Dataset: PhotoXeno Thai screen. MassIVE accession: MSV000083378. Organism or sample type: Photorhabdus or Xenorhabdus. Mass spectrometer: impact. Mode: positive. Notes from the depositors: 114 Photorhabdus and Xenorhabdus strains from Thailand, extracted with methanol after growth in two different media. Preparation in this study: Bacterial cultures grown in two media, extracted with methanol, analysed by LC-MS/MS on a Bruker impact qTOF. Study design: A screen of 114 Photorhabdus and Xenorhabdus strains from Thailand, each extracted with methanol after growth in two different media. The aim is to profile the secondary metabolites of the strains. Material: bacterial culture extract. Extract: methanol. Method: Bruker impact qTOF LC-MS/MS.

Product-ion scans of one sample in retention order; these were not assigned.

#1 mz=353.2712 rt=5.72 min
mz         norm. int.
---------------------
100.111    100.0
114.090    52.1
128.106    71.7
142.086    52.9
156.101    65.1
185.165    13.2
199.180    16.2
227.176    23.0
244.213    26.2
340.260    21.0

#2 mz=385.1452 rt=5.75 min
mz         norm. int.
---------------------
112.086    21.1
114.090    100.0
142.085    72.1
185.165    12.3
196.133    17.5
213.160    15.3
220.168    15.7
255.170    10.2
276.709    8.2
326.244    26.0

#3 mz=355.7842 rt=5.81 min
mz         norm. int.
---------------------
100.111    100.0
114.090    49.5
128.106    53.9
142.086    52.0
156.101    48.5
185.165    17.8
227.176    19.9
258.229    27.4
340.259    26.7
355.786    16.8

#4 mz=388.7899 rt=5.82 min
mz         norm. int.
---------------------
112.086    24.9
114.090    49.0
142.085    100.0
213.159    18.3
220.167    23.4
225.171    18.1
276.710    28.3
326.244    44.3
333.252    18.5
340.259    16.2

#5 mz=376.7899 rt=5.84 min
mz         norm. int.
---------------------
100.111    100.0
114.090    76.3
128.106    72.2
142.086    97.2
156.101    80.6
185.165    40.0
227.176    31.9
286.224    47.9
340.260    37.8
376.792    36.6

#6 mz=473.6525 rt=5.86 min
mz         norm. int.
---------------------
427.964    66.6
437.966    100.0
438.302    35.4
442.305    34.9
443.970    45.6
449.973    36.9
455.978    42.9
461.981    53.5
467.984    39.4
473.654    44.5

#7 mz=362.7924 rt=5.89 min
mz         norm. int.
---------------------
100.111    100.0
114.090    13.4
128.106    49.6
142.086    13.7
156.101    44.3
199.180    14.2
227.176    13.0
244.213    15.4
354.275    16.7
362.794    11.6

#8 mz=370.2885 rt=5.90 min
mz         norm. int.
---------------------
129.101    11.6
257.197    3.8
294.892    5.3
295.226    2.4
312.289    1.6
358.945    2.6
364.286    22.9
364.953    6.1
365.287    1.8
370.290    100.0

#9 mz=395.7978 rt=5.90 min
mz         norm. int.
---------------------
100.111    85.1
112.086    47.0
114.090    44.6
142.086    100.0
156.101    38.4
225.171    37.0
227.175    42.0
283.718    58.0
326.244    45.9
340.259    91.3

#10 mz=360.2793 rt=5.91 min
mz         norm. int.
---------------------
100.111    100.0
114.090    15.5
128.106    58.8
142.086    15.2
156.101    53.3
199.180    13.7
227.176    14.4
244.213    10.4
258.229    12.1
354.275    14.8

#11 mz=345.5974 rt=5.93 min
mz         norm. int.
---------------------
100.111    100.0
129.102    19.2
156.101    14.2
216.207    22.8
224.164    10.9
241.191    27.2
304.741    26.2
322.215    11.1
327.880    14.3
332.217    14.6

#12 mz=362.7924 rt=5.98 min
mz         norm. int.
---------------------
100.111    100.0
114.090    20.0
128.106    64.6
142.086    21.1
156.101    61.2
227.175    17.5
258.229    29.2
340.259    15.6
354.275    17.6
362.794    19.3

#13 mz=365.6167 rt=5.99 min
mz         norm. int.
---------------------
100.111    92.9
128.106    41.3
156.101    53.9
199.180    22.6
227.175    25.2
258.229    29.9
340.260    30.9
354.275    27.9
362.794    100.0
363.296    60.7

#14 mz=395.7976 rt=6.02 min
mz         norm. int.
---------------------
112.086    21.0
114.090    52.1
142.086    100.0
185.165    22.1
213.160    28.9
227.176    22.9
255.170    13.7
283.718    14.2
326.244    63.3
340.259    36.6

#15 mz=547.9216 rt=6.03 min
mz         norm. int.
---------------------
133.085    100.0
144.077    65.4
166.090    54.7
177.112    53.1
188.103    44.1
210.116    28.4
227.128    41.3
245.139    17.9
436.803    40.8
547.923    58.1

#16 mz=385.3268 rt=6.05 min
mz         norm. int.
---------------------
100.111    100.0
114.090    43.6
128.106    72.4
142.086    27.0
150.129    11.1
156.102    32.9
196.133    12.3
220.168    12.1
227.176    15.2
326.244    19.9

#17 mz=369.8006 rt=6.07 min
mz         norm. int.
---------------------
100.111    100.0
101.114    6.5
128.106    24.3
142.086    4.2
156.102    22.3
213.196    5.2
241.191    7.4
244.213    7.4
368.291    8.3
369.802    7.4

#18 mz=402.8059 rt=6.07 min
mz         norm. int.
---------------------
100.111    100.0
112.086    21.4
114.090    38.1
128.106    25.7
142.086    60.0
156.101    42.3
213.160    23.3
227.176    27.1
326.244    21.7
340.260    33.2

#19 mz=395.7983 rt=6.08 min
mz         norm. int.
---------------------
100.111    29.9
112.086    28.4
114.090    52.1
142.086    100.0
213.160    25.8
220.168    24.9
227.175    23.5
276.710    29.4
326.244    61.7
340.260    39.3

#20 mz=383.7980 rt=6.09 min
mz         norm. int.
---------------------
100.111    100.0
114.090    25.3
128.106    63.0
142.086    33.1
156.101    74.7
220.168    22.9
227.176    23.4
276.710    26.9
300.239    32.7
340.259    35.1

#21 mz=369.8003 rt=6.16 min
mz         norm. int.
---------------------
100.111    100.0
101.114    5.9
128.106    49.5
156.101    45.6
199.180    13.0
227.176    9.9
241.193    6.7
258.229    18.8
354.275    15.4
369.802    14.2

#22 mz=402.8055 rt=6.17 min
mz         norm. int.
---------------------
100.111    89.4
114.090    57.5
128.106    32.6
142.086    100.0
156.101    49.9
185.165    31.3
213.160    35.3
227.176    24.7
326.244    55.6
340.259    39.0

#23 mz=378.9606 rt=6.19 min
mz         norm. int.
---------------------
100.111    3.3
129.102    12.7
257.197    3.1
294.892    5.7
295.226    2.4
372.959    12.4
373.291    11.1
374.960    2.7
376.780    4.9
378.962    100.0

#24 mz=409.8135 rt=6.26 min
mz         norm. int.
---------------------
100.111    100.0
114.090    21.0
128.106    24.2
142.085    33.4
156.101    34.1
185.165    11.8
213.160    12.2
227.176    10.0
340.259    33.7
354.275    15.7

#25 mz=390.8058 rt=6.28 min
mz         norm. int.
---------------------
100.111    100.0
128.106    43.4
156.101    51.9
199.181    12.4
227.175    27.6
283.717    19.2
300.239    22.0
326.244    17.3
347.267    13.6
354.275    15.5

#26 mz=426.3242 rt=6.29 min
mz         norm. int.
---------------------
100.111    62.2
114.090    52.8
128.106    35.1
129.102    24.7
142.085    100.0
156.101    46.2
185.165    27.1
213.160    34.4
326.243    54.4
340.259    31.9

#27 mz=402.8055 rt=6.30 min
mz         norm. int.
---------------------
100.111    19.0
112.086    13.9
114.090    57.5
142.086    100.0
185.165    22.9
213.160    29.4
227.175    24.8
283.717    14.6
326.244    59.5
340.259    24.9

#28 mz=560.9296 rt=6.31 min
mz         norm. int.
---------------------
100.111    20.0
111.043    16.9
131.069    17.7
133.085    100.0
173.079    21.2
177.112    42.0
227.127    26.6
340.259    20.2
461.237    20.8
560.930    78.5

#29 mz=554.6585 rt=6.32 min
mz         norm. int.
---------------------
133.085    100.0
177.112    48.6
221.136    13.6
321.144    10.2
412.327    26.8
412.829    14.7
413.330    10.7
415.256    10.1
434.834    15.0
554.659    11.7

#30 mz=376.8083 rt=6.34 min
mz         norm. int.
---------------------
100.111    100.0
101.114    6.2
128.106    22.3
156.101    21.3
185.165    2.4
213.196    5.1
241.192    7.3
258.229    7.9
368.291    8.2
376.810    8.4

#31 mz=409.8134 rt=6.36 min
mz         norm. int.
---------------------
100.111    100.0
114.090    36.5
128.106    54.4
142.086    58.8
156.102    77.7
185.165    26.4
213.160    31.0
326.244    41.2
340.259    46.6
354.275    22.0

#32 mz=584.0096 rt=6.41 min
mz         norm. int.
---------------------
133.085    100.0
177.112    44.4
221.140    11.4
326.245    10.5
340.258    10.3
371.226    9.7
412.330    10.9
444.822    39.1
445.321    20.8
581.208    11.7

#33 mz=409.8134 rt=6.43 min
mz         norm. int.
---------------------
100.111    100.0
114.090    51.1
128.106    38.6
142.086    90.0
156.101    61.3
185.165    27.1
213.160    33.4
326.244    50.0
340.259    50.4
354.275    31.8

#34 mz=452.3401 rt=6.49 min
mz         norm. int.
---------------------
100.111    23.7
114.090    33.2
142.086    87.2
185.165    21.9
213.160    32.1
227.176    18.8
326.244    100.0
327.247    21.8
340.260    60.8
396.803    22.8

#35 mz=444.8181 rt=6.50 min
mz         norm. int.
---------------------
100.111    4.1
142.086    5.0
185.165    14.7
213.160    22.2
235.180    15.7
326.244    100.0
327.247    17.4
340.259    5.4
433.869    6.3
434.371    4.5

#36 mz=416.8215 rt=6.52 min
mz         norm. int.
---------------------
100.111    100.0
114.090    10.3
128.106    31.2
142.086    16.2
156.101    45.6
199.180    8.6
227.176    10.2
340.259    24.4
354.275    19.2
371.313    9.5

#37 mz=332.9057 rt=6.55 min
mz         norm. int.
---------------------
95.084     5.7
126.090    8.1
129.101    14.8
308.245    18.9
312.229    6.3
316.916    8.1
317.248    5.1
322.921    100.0
323.255    50.0
328.924    11.1

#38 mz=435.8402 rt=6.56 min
mz         norm. int.
---------------------
100.111    16.0
128.106    8.1
129.101    20.5
142.085    10.1
156.101    11.0
257.197    6.9
415.976    7.1
426.837    15.0
427.337    7.6
435.842    100.0

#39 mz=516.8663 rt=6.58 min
mz         norm. int.
---------------------
102.066    48.1
124.080    33.3
129.101    16.0
133.085    100.0
155.099    29.7
177.112    44.7
221.138    15.5
428.834    27.7
429.335    15.8
516.867    17.7

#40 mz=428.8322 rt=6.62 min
mz         norm. int.
---------------------
100.111    100.0
128.107    24.2
129.102    15.6
156.102    30.2
199.181    8.3
227.176    10.5
354.275    16.1
410.969    9.1
418.864    9.0
428.834    42.6

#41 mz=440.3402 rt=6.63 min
mz         norm. int.
---------------------
100.111    100.0
114.090    12.8
128.106    40.2
142.085    23.3
156.101    68.8
227.176    12.5
269.185    12.6
340.260    30.6
354.275    22.4
440.342    17.1

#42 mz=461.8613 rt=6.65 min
mz         norm. int.
---------------------
100.111    69.7
114.090    42.6
142.086    100.0
156.102    24.0
185.165    28.6
213.160    41.1
227.176    25.2
326.244    96.3
340.259    88.6
354.275    20.2

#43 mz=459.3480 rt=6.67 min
mz         norm. int.
---------------------
100.111    70.2
114.090    41.4
142.085    98.8
156.101    23.5
185.165    26.9
213.160    41.0
227.175    28.5
326.244    96.8
340.259    100.0
403.809    24.2

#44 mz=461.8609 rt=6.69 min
mz         norm. int.
---------------------
100.111    54.9
114.090    37.1
142.085    85.4
156.101    19.2
185.165    23.1
213.160    35.5
227.175    22.6
326.244    100.0
340.259    83.7
403.809    18.1

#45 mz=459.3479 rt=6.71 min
mz         norm. int.
---------------------
100.111    53.1
114.090    39.9
142.086    97.7
156.101    19.8
185.165    25.5
213.159    36.9
227.175    24.0
326.244    100.0
340.259    85.6
403.809    19.9

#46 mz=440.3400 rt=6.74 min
mz         norm. int.
---------------------
100.111    71.6
114.090    22.8
128.106    68.2
142.086    44.6
156.101    100.0
185.165    22.8
213.160    31.2
326.244    34.8
340.259    42.7
440.341    30.6

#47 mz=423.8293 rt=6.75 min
mz         norm. int.
---------------------
100.111    100.0
128.106    39.2
142.086    6.5
156.101    51.5
199.180    10.8
227.175    11.6
283.202    6.8
340.260    11.8
354.275    27.9
371.313    6.3

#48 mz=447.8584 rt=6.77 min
mz         norm. int.
---------------------
100.111    100.0
114.090    15.6
128.106    26.9
129.101    18.2
142.085    34.4
156.101    40.6
213.159    30.9
227.176    22.8
340.260    27.4
354.275    24.7

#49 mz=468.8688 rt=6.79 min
mz         norm. int.
---------------------
100.111    100.0
114.090    23.6
128.106    19.8
142.085    52.1
156.101    37.8
185.165    20.1
213.160    27.3
326.244    36.1
340.259    71.5
354.275    27.7

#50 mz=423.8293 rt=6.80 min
mz         norm. int.
---------------------
100.111    100.0
128.106    36.2
156.101    49.0
185.165    8.9
199.180    8.4
213.160    9.3
227.175    9.6
340.259    29.2
354.275    16.2
385.328    9.6

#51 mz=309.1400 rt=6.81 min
mz         norm. int.
---------------------
129.101    12.5
130.065    17.5
169.076    9.0
170.084    5.8
183.092    19.5
248.131    41.4
249.134    8.0
261.138    29.1
262.144    12.3
309.142    100.0

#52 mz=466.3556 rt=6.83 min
mz         norm. int.
---------------------
100.111    100.0
114.090    27.4
142.085    66.2
156.101    39.6
185.165    21.5
213.159    29.9
227.175    21.8
326.243    55.4
340.259    88.6
354.275    35.9

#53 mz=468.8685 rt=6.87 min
mz         norm. int.
---------------------
100.111    100.0
114.090    37.6
142.086    81.8
156.101    34.0
185.165    24.4
213.160    36.1
227.175    24.9
326.244    76.7
340.259    100.0
354.275    32.3

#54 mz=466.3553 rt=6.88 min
mz         norm. int.
---------------------
100.111    100.0
114.090    36.9
142.086    84.4
156.101    32.5
185.165    24.5
213.160    35.6
227.176    28.4
326.244    73.4
340.259    96.7
354.275    33.4

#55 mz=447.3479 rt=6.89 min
mz         norm. int.
---------------------
100.111    100.0
128.106    50.8
156.101    81.8
185.165    11.3
213.160    11.7
227.175    11.8
283.202    11.7
340.260    33.7
354.275    14.8
447.349    21.1

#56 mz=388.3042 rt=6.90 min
mz         norm. int.
---------------------
100.111    25.6
233.165    26.1
261.158    21.8
283.717    30.4
290.725    21.6
347.267    60.0
347.769    24.7
378.293    15.3
385.292    19.6
388.306    100.0

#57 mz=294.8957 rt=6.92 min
mz         norm. int.
---------------------
95.084     7.3
129.101    35.5
213.139    4.8
243.181    5.9
257.197    7.5
275.207    6.1
291.186    100.0
292.189    41.3
293.193    4.5
294.892    6.1

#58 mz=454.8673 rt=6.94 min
mz         norm. int.
---------------------
100.111    100.0
142.086    30.7
216.207    38.0
227.175    48.8
290.725    53.3
340.260    50.4
347.267    80.1
347.769    30.4
354.274    42.2
410.817    67.7

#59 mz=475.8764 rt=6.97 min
mz         norm. int.
---------------------
100.111    100.0
114.090    12.9
128.106    26.0
142.085    25.1
156.101    47.6
185.165    15.4
213.159    20.1
326.244    25.4
340.259    59.4
354.275    17.9

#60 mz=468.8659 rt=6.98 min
mz         norm. int.
---------------------
100.111    100.0
114.090    34.3
142.085    79.8
156.102    37.9
185.165    25.7
213.160    32.7
227.175    37.1
326.244    73.6
340.259    98.4
354.275    28.9

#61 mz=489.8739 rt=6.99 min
mz         norm. int.
---------------------
100.111    54.9
114.090    44.6
142.086    100.0
156.101    28.5
205.097    20.5
213.159    22.8
227.176    18.5
326.244    52.9
340.259    58.6
354.274    22.2

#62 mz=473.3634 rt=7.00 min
mz         norm. int.
---------------------
100.111    100.0
114.090    13.4
128.106    22.0
142.085    27.5
156.101    41.5
213.160    15.4
227.175    15.1
326.244    18.6
340.259    63.6
354.275    28.2

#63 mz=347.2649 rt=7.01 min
mz         norm. int.
---------------------
95.084     34.7
100.111    15.1
109.100    14.1
129.102    100.0
147.112    17.8
150.130    21.6
196.132    19.0
220.168    18.8
320.197    14.3
326.243    28.3

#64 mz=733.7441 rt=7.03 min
mz         norm. int.
---------------------
133.085    100.0
166.089    33.8
177.112    60.9
199.123    25.6
326.245    25.4
340.258    60.2
354.275    46.2
475.877    93.8
476.380    57.6
733.746    32.5

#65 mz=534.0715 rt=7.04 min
mz         norm. int.
---------------------
102.067    8.4
124.080    10.5
133.085    14.8
146.093    7.2
155.099    8.4
177.112    13.7
221.137    7.3
298.212    100.0
299.215    15.0
411.297    38.1

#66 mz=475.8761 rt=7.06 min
mz         norm. int.
---------------------
100.111    100.0
114.090    18.8
128.106    18.7
142.086    40.8
156.101    34.6
213.160    17.9
227.175    18.6
326.243    20.5
340.259    78.1
354.275    37.6

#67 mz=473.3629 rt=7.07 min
mz         norm. int.
---------------------
100.111    100.0
114.090    19.5
128.106    17.2
142.086    43.8
156.101    35.7
213.160    16.7
227.175    18.8
326.244    24.7
340.259    78.6
354.275    40.0

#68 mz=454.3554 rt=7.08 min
mz         norm. int.
---------------------
100.111    100.0
101.113    7.3
128.106    29.4
129.102    9.3
156.101    41.3
227.175    10.5
354.274    19.8
436.950    19.5
437.283    14.8
454.356    13.8

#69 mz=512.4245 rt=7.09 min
mz         norm. int.
---------------------
100.111    100.0
114.090    68.8
129.102    25.9
142.085    85.9
156.101    27.1
185.164    19.8
213.159    29.4
227.176    20.6
326.243    43.2
340.260    48.0

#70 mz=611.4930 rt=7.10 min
mz         norm. int.
---------------------
102.066    62.8
124.080    48.1
133.085    100.0
144.076    31.0
146.093    24.3
155.098    17.2
166.090    22.4
177.112    37.7
188.103    13.2
210.117    10.6

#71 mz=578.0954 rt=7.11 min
mz         norm. int.
---------------------
102.066    36.8
124.080    54.3
133.085    100.0
146.093    30.9
155.098    34.4
177.112    66.8
221.139    32.8
310.212    28.6
324.228    40.4
455.323    39.6

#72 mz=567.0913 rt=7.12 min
mz         norm. int.
---------------------
102.066    42.4
124.080    49.6
133.085    100.0
144.076    21.2
146.093    28.9
155.099    29.3
166.089    17.8
177.112    56.0
199.124    15.5
221.138    24.4

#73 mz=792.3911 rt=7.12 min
mz         norm. int.
---------------------
100.111    35.7
210.149    26.1
213.160    19.3
224.165    17.5
326.244    100.0
340.259    91.1
341.263    16.6
453.343    44.4
467.359    30.3
580.443    24.0

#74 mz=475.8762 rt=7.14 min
mz         norm. int.
---------------------
100.111    100.0
114.090    17.8
128.106    17.0
142.085    44.0
156.101    28.7
213.160    16.7
227.175    20.6
326.244    26.3
340.259    86.8
354.275    40.1

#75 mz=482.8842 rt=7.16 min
mz         norm. int.
---------------------
100.111    100.0
128.106    23.9
142.085    9.6
156.101    46.7
213.159    10.1
227.175    11.2
283.201    9.7
340.259    55.0
341.262    10.3
354.275    23.8

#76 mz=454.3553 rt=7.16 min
mz         norm. int.
---------------------
100.111    97.5
128.106    58.1
156.101    100.0
199.181    22.6
227.175    19.1
354.275    58.8
427.339    15.0
436.949    24.0
437.283    19.4
454.357    25.6

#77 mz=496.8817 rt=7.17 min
mz         norm. int.
---------------------
100.111    100.0
102.066    39.4
124.080    33.1
133.085    53.2
142.085    83.2
156.101    61.1
227.175    29.6
326.244    33.8
340.259    96.1
354.275    36.3

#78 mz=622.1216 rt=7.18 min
mz         norm. int.
---------------------
102.066    45.4
124.080    42.4
133.085    100.0
146.093    37.0
155.098    37.5
177.112    68.7
199.126    29.1
221.138    34.7
243.152    17.7
265.165    14.7

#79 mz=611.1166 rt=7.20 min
mz         norm. int.
---------------------
102.066    26.0
133.085    50.2
173.081    25.6
177.112    27.9
217.107    35.2
227.127    100.0
245.138    25.5
443.227    30.7
461.238    48.2
589.286    37.4

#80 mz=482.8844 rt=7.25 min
mz         norm. int.
---------------------
100.111    100.0
128.106    18.4
142.086    23.4
156.101    36.8
199.180    12.2
213.160    10.3
227.175    16.6
340.259    60.1
354.275    41.9
482.886    12.2

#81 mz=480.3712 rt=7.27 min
mz         norm. int.
---------------------
100.111    100.0
114.090    11.3
128.106    18.2
142.085    26.6
156.101    34.4
199.180    11.2
213.160    9.2
227.175    16.5
340.259    55.2
354.275    40.3

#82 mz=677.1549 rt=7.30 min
mz         norm. int.
---------------------
102.066    30.4
124.080    32.8
133.085    100.0
155.099    30.1
159.092    44.8
177.112    50.7
221.139    30.9
275.150    61.2
388.165    29.3
461.229    67.0

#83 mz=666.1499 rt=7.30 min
mz         norm. int.
---------------------
102.066    29.4
124.080    47.3
133.085    100.0
144.076    18.4
146.093    31.3
155.099    32.3
177.112    56.6
199.125    18.2
221.139    25.9
265.165    22.4

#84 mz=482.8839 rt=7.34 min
mz         norm. int.
---------------------
100.111    100.0
128.106    17.1
142.086    21.8
156.101    31.8
199.180    12.8
227.175    17.7
340.259    46.4
354.275    42.4
368.291    14.5
482.885    10.5

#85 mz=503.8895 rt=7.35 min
mz         norm. int.
---------------------
100.111    100.0
102.066    61.3
124.080    63.6
133.085    83.4
142.086    42.2
146.093    32.9
156.101    70.1
177.112    34.8
340.259    65.6
354.275    41.6

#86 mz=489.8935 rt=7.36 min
mz         norm. int.
---------------------
100.111    100.0
128.106    22.3
156.101    39.2
227.175    10.7
283.201    10.4
340.259    15.5
354.275    43.8
355.278    8.5
368.291    15.3
489.893    9.9

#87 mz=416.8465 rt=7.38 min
mz         norm. int.
---------------------
100.111    18.5
191.119    14.1
219.113    55.3
387.826    18.6
399.330    30.9
399.832    20.0
407.843    100.0
408.343    47.9
408.846    21.8
416.848    79.6

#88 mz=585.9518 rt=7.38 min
mz         norm. int.
---------------------
102.066    43.2
124.080    47.5
133.085    100.0
144.077    24.9
146.094    24.8
155.099    30.9
166.090    17.9
177.112    58.5
199.126    20.5
221.138    26.1

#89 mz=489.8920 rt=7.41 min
mz         norm. int.
---------------------
100.111    100.0
128.106    23.8
142.085    10.5
156.101    41.1
199.181    10.3
227.175    14.6
340.259    45.6
354.275    44.1
368.291    14.5
489.894    14.7

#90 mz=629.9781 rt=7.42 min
mz         norm. int.
---------------------
102.066    41.5
124.080    48.6
133.085    100.0
146.093    35.1
155.099    28.9
177.112    60.8
199.125    22.7
221.138    27.9
243.151    15.9
265.164    16.7

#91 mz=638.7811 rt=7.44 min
mz         norm. int.
---------------------
102.066    35.7
124.080    45.0
133.085    100.0
146.093    37.5
155.098    31.8
168.106    17.6
177.112    61.2
199.125    21.9
221.138    29.4
243.151    16.2

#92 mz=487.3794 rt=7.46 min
mz         norm. int.
---------------------
100.111    100.0
128.106    17.1
142.086    10.6
156.101    34.6
199.181    9.7
227.175    15.4
340.260    23.0
354.275    51.6
355.278    9.1
368.291    12.6

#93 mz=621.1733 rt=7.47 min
mz         norm. int.
---------------------
102.066    46.6
124.080    51.8
133.085    100.0
146.093    30.7
155.098    32.1
168.107    18.6
177.112    58.5
199.126    22.7
221.139    28.0
462.865    18.7

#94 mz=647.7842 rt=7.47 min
mz         norm. int.
---------------------
102.066    38.7
124.080    50.5
133.085    100.0
146.093    41.4
155.099    31.2
166.090    21.4
168.106    24.9
177.112    67.5
199.126    26.0
221.138    36.2

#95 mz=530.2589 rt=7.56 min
mz         norm. int.
---------------------
100.111    100.0
102.067    44.6
124.080    39.2
128.106    21.8
133.085    62.6
142.086    22.8
156.101    25.1
177.112    20.8
340.260    21.9
354.276    18.2

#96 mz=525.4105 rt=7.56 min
mz         norm. int.
---------------------
102.066    77.1
124.080    63.9
133.085    100.0
142.085    20.8
146.093    32.8
155.098    21.3
177.112    48.6
326.243    33.2
340.260    31.4
514.380    22.9

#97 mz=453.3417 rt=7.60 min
mz         norm. int.
---------------------
100.111    100.0
114.090    7.2
185.165    8.8
196.133    10.8
210.149    35.8
213.160    11.4
227.176    9.7
340.260    36.6
341.262    7.3
453.343    20.1

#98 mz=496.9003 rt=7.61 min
mz         norm. int.
---------------------
100.111    100.0
128.106    19.0
156.101    32.8
199.180    9.5
227.175    11.6
283.201    9.1
354.275    51.0
355.278    10.8
368.291    16.2
496.902    13.5

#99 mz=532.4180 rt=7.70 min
mz         norm. int.
---------------------
100.111    71.4
102.066    46.0
124.080    47.2
133.085    58.0
142.085    44.4
156.102    29.2
213.160    26.0
326.244    61.5
340.259    100.0
354.275    44.6

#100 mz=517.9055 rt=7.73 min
mz         norm. int.
---------------------
100.111    66.9
102.066    80.3
124.080    58.7
128.106    19.7
133.085    100.0
146.093    44.9
155.099    22.4
156.101    41.3
177.112    47.8
354.275    31.9
